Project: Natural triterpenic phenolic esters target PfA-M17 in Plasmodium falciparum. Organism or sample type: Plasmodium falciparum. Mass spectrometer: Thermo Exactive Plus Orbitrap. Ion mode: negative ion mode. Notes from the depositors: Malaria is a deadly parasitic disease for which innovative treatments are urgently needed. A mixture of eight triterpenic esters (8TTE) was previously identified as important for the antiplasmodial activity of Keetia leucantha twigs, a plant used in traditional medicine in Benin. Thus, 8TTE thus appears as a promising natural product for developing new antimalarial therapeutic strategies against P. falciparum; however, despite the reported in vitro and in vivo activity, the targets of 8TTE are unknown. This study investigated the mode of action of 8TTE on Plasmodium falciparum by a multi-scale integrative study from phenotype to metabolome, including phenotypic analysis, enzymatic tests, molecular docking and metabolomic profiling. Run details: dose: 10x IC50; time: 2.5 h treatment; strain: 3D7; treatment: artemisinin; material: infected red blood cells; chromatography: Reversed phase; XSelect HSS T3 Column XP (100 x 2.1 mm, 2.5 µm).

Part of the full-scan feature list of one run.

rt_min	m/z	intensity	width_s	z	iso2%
19.60	271.202	4.8e5	6	-	-
19.60	457.363	4.7e5	3	-	-
19.60	293.222	4.6e5	11	-	-
19.60	591.399	4.2e5	3	-	-
19.60	570.446	4.1e5	4	-	-
19.60	495.378	4.0e5	3	-	-
19.60	406.259	3.5e5	6	-	-
19.61	593.414	3.3e6	4	1	-
19.61	521.357	2.6e6	4	1	-
19.61	440.336	2.5e6	3	1	-
19.61	589.420	2.4e6	3	1	-
19.61	452.336	2.3e6	3	1	-
19.61	563.404	1.9e6	5	1	-
19.61	316.167	1.7e6	4	-	-
19.61	594.446	1.6e6	5	1	-
19.61	400.232	1.4e6	7	1	-
19.61	607.430	1.3e6	3	-	-
19.61	336.217	1.3e6	40	-	-
19.61	579.399	1.0e6	6	-	-
19.61	507.341	1.0e6	4	-	-
19.61	372.237	1.0e6	11	-	-
19.61	364.211	8.9e5	7	-	-
19.61	285.125	8.5e5	4	-	-
19.61	331.222	8.4e5	5	-	-
19.61	325.220	7.8e5	4	-	-
19.61	276.196	7.2e5	4	-	-
19.61	438.284	7.0e5	9	-	-
19.61	436.305	6.7e5	4	-	-
19.61	579.471	6.6e5	8	-	-
19.61	619.430	6.0e5	5	-	-
19.61	412.316	5.7e5	5	-	-
19.61	523.373	5.5e5	5	-	-
19.61	466.363	5.2e5	6	-	-
19.61	662.472	5.2e5	7	-	-
19.61	484.410	5.1e5	6	-	-
19.61	464.299	4.9e5	3	-	-
19.61	440.300	4.9e5	4	-	-
19.61	373.241	4.3e5	11	-	-
19.61	291.206	4.2e5	12	-	-
19.61	412.232	3.9e5	3	-	-
19.61	407.266	3.8e5	2	-	-
19.62	358.258	4.0e6	6	1	-
19.62	577.420	2.6e6	4	1	-
19.62	581.414	2.0e6	4	1	-
19.62	386.253	1.9e6	17	1	-
19.62	509.357	1.9e6	6	1	-
19.62	384.237	1.9e6	6	1	-
19.62	565.420	1.8e6	4	1	-
19.62	424.305	1.2e6	4	-	-
19.62	362.280	9.9e5	7	-	-
19.62	355.225	9.6e5	3	-	-
19.62	369.245	9.5e5	6	-	-
19.62	357.190	9.3e5	4	-	-
19.62	537.388	7.5e5	5	-	-
19.62	595.431	6.6e5	4	-	-
19.62	567.472	6.1e5	4	-	-
19.62	426.321	4.8e5	5	-	-
19.62	356.279	4.7e5	4	-	-
19.62	579.435	4.5e5	2	-	-
19.62	649.440	4.3e5	5	-	-
19.62	552.408	4.1e5	4	-	-
19.62	605.415	3.9e5	2	-	-
19.62	380.290	3.6e5	8	-	-
19.63	430.298	8.4e5	6	-	-
19.63	470.394	8.3e5	6	-	-
19.63	668.482	4.8e5	4	-	-
19.63	548.404	4.0e5	3	-	-
19.63	645.445	3.9e5	3	-	-
19.63	377.243	3.8e5	48	-	-
19.63	651.528	3.8e5	3	-	-
19.64	371.326	3.5e5	6	-	-
19.65	595.503	3.6e6	5	1	-
19.65	338.232	2.1e6	17	-	-
19.65	662.581	8.9e5	4	-	-
19.65	373.224	6.4e5	3	-	-
19.65	635.534	4.0e5	3	-	-
19.65	704.555	3.7e5	4	-	-
19.65	414.284	3.5e5	7	-	-
19.65	338.251	3.5e5	4	-	-
19.66	597.519	2.9e6	5	1	-
19.66	432.329	2.1e6	6	1	-
19.66	282.200	1.6e6	6	-	-
19.66	611.534	1.5e6	4	1	-
19.66	290.175	1.3e6	6	-	-
19.66	431.332	1.0e6	5	-	-
19.66	664.560	1.0e6	4	1	-
19.66	696.586	1.0e6	5	-	-
19.66	593.524	8.7e5	4	-	-
19.66	350.279	7.7e5	6	-	-
19.66	408.308	6.5e5	7	-	-
19.66	573.482	5.9e5	7	-	-
19.66	345.274	5.2e5	10	-	-
19.66	304.167	4.9e5	7	-	-
19.66	647.534	4.2e5	3	-	-
19.66	357.246	4.2e5	33	-	-
19.66	696.622	4.0e5	2	-	-
19.66	313.184	3.9e5	3	-	-
19.66	677.544	3.7e5	3	-	-
19.67	266.211	3.9e6	10	1	-
19.67	626.545	2.8e6	6	1	-
19.67	680.591	9.7e5	4	1	-
19.67	386.326	9.3e5	5	-	-
19.67	555.471	9.0e5	6	-	-
19.67	402.338	8.9e5	6	-	-
19.67	585.518	7.2e5	4	-	-
19.67	485.430	5.9e5	6	-	-
19.67	576.508	5.8e5	4	-	-
19.67	692.555	5.3e5	6	-	-
19.67	694.571	5.3e5	7	-	-
19.67	640.524	4.8e5	6	-	-
19.67	638.545	3.9e5	5	-	-
19.67	652.561	3.8e5	3	-	-
19.68	359.290	1.8e6	7	1	-
19.68	403.271	7.9e5	5	-	-
19.68	649.550	5.7e5	4	-	-
19.68	664.488	5.3e5	5	-	-
19.68	678.576	5.1e5	5	-	-
19.68	553.456	4.6e5	6	-	-
19.68	473.346	4.5e5	3	-	-
19.68	636.565	4.1e5	2	-	-
19.68	651.325	4.1e5	3	-	-
19.68	626.581	3.8e5	2	-	-
19.68	662.554	3.6e5	5	-	-
19.69	627.529	2.7e6	4	1	-
19.69	357.311	1.7e6	6	1	-
19.69	640.560	1.5e6	4	1	-
19.69	353.251	8.7e5	6	-	-
19.69	329.207	6.2e5	6	-	-
19.69	577.492	5.9e5	3	-	-
19.69	299.269	5.5e5	6	-	-
19.69	489.389	5.5e5	3	-	-
19.69	396.237	5.2e5	47	-	-
19.69	676.487	4.5e5	3	-	-
19.69	650.543	4.2e5	3	-	-
19.69	710.566	4.2e5	4	-	-
19.69	610.549	3.9e5	6	-	-
19.69	328.248	1.6e6	11	1	-
19.69	511.373	1.6e6	7	1	-
19.69	501.389	1.6e6	6	1	-
19.69	326.319	6.2e5	4	-	-
19.69	642.540	4.9e5	4	-	-
19.69	682.498	4.3e5	2	-	-
19.70	531.399	3.7e6	4	1	-
19.70	499.373	2.5e6	4	1	-
19.70	530.415	2.3e6	4	1	-
19.70	285.217	1.5e6	17	-	-
19.70	421.269	1.3e6	6	1	-
19.70	515.404	1.2e6	5	1	-
19.70	481.363	9.8e5	3	-	-
19.70	540.399	9.2e5	5	1	-
19.70	497.394	7.5e5	6	-	-
19.70	516.399	7.3e5	4	-	-
19.70	477.352	7.3e5	4	-	-
19.70	480.342	6.8e5	11	-	-
19.70	265.180	6.4e5	6	-	-
19.70	417.332	5.5e5	6	-	-
19.70	351.222	5.4e5	4	-	-
19.70	530.451	5.3e5	3	-	-
19.70	340.231	5.2e5	6	-	-
19.70	566.451	4.8e5	9	-	-
19.70	598.478	4.6e5	3	-	-
19.70	540.436	4.6e5	4	-	-
19.70	695.529	4.4e5	2	-	-
19.70	480.379	4.2e5	3	-	-
19.70	356.315	4.0e5	6	-	-
19.70	443.347	3.9e5	5	-	-
19.70	581.524	3.8e5	2	-	-
19.71	336.199	3.4e6	5	1	-
19.71	365.243	2.3e6	14	1	-
19.71	439.352	2.2e6	15	1	-
19.71	291.196	2.2e6	4	-	-
19.71	544.431	2.2e6	4	1	-
19.71	314.232	2.2e6	6	1	-
19.71	485.394	2.1e6	3	1	-
19.71	349.225	1.9e6	5	-	-
19.71	335.203	1.7e6	5	-	-
19.71	401.336	1.5e6	7	-	-
19.71	459.342	1.3e6	5	-	-
19.71	342.263	1.2e6	7	-	-
19.71	375.248	1.0e6	11	-	-
19.71	389.301	9.2e5	4	-	-
19.71	542.415	8.4e5	4	-	-
19.71	600.457	8.1e5	4	-	-
19.71	584.462	8.0e5	6	-	-
19.71	546.410	7.9e5	3	-	-
19.71	554.414	6.9e5	4	-	-
19.71	529.383	6.8e5	8	-	-
19.71	510.389	6.4e5	5	-	-
19.71	528.399	6.0e5	4	-	-
19.71	527.368	5.6e5	6	-	-
19.71	527.404	5.0e5	4	-	-
19.71	499.409	4.4e5	4	-	-
19.71	339.235	4.3e5	13	-	-
19.71	570.446	4.1e5	4	-	-
19.71	333.217	4.1e5	21	-	-
19.71	583.449	3.8e5	6	-	-
19.71	312.236	3.7e5	3	-	-
19.71	406.279	3.5e5	4	-	-
19.72	608.535	2.0e6	4	1	-
19.72	389.316	1.3e6	5	1	-
